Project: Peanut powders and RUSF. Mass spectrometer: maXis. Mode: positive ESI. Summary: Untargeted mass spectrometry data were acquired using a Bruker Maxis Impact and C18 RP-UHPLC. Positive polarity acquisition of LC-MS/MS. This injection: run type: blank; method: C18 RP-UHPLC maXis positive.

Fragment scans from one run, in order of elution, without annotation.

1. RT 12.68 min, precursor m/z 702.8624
{226.952 | 100; 158.964 | 25; 362.926 | 14; 294.939 | 6; 430.911 | 6; 227.956 | 4; 90.976 | 2; 228.957 | 2; 226.897 | 2; 123.042 | 2}

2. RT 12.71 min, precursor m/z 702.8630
{226.951 | 100; 158.965 | 29; 362.927 | 19; 294.939 | 8; 227.956 | 6; 90.977 | 5; 430.914 | 4; 200.954 | 2; 216.918 | 2; 237.112 | 2}

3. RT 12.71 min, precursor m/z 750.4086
{709.381 | 100; 711.383 | 52; 710.384 | 47; 226.952 | 22; 712.383 | 15; 158.964 | 11; 270.984 | 4; 713.380 | 3; 90.977 | 3; 216.922 | 3}

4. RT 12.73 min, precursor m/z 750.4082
{709.380 | 100; 711.378 | 51; 710.378 | 37; 226.950 | 28; 712.380 | 16; 158.965 | 8; 713.379 | 6; 362.924 | 5; 243.939 | 4; 341.025 | 4}

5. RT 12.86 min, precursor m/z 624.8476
{622.028 | 100; 623.036 | 14; 540.004 | 11; 226.953 | 8; 477.992 | 7; 216.925 | 5; 158.963 | 4; 558.015 | 4; 475.996 | 3; 455.986 | 3}

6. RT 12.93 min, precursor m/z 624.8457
{622.028 | 100; 623.035 | 20; 226.951 | 16; 540.004 | 11; 158.964 | 7; 200.954 | 5; 477.986 | 5; 216.923 | 5; 558.017 | 4; 90.978 | 3}

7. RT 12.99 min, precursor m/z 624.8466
{622.027 | 100; 623.031 | 17; 540.006 | 12; 226.951 | 8; 477.987 | 4; 158.964 | 4; 455.987 | 4; 216.922 | 4; 558.019 | 3; 393.971 | 2}

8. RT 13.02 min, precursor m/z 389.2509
{389.251 | 100; 387.234 | 15; 184.980 | 9; 184.894 | 5; 255.055 | 5}

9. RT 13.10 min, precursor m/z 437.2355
{437.234 | 100; 184.888 | 11; 371.162 | 11; 90.979 | 7; 158.964 | 7; 435.218 | 6; 252.879 | 5; 107.968 | 4; 251.127 | 4; 137.063 | 4}
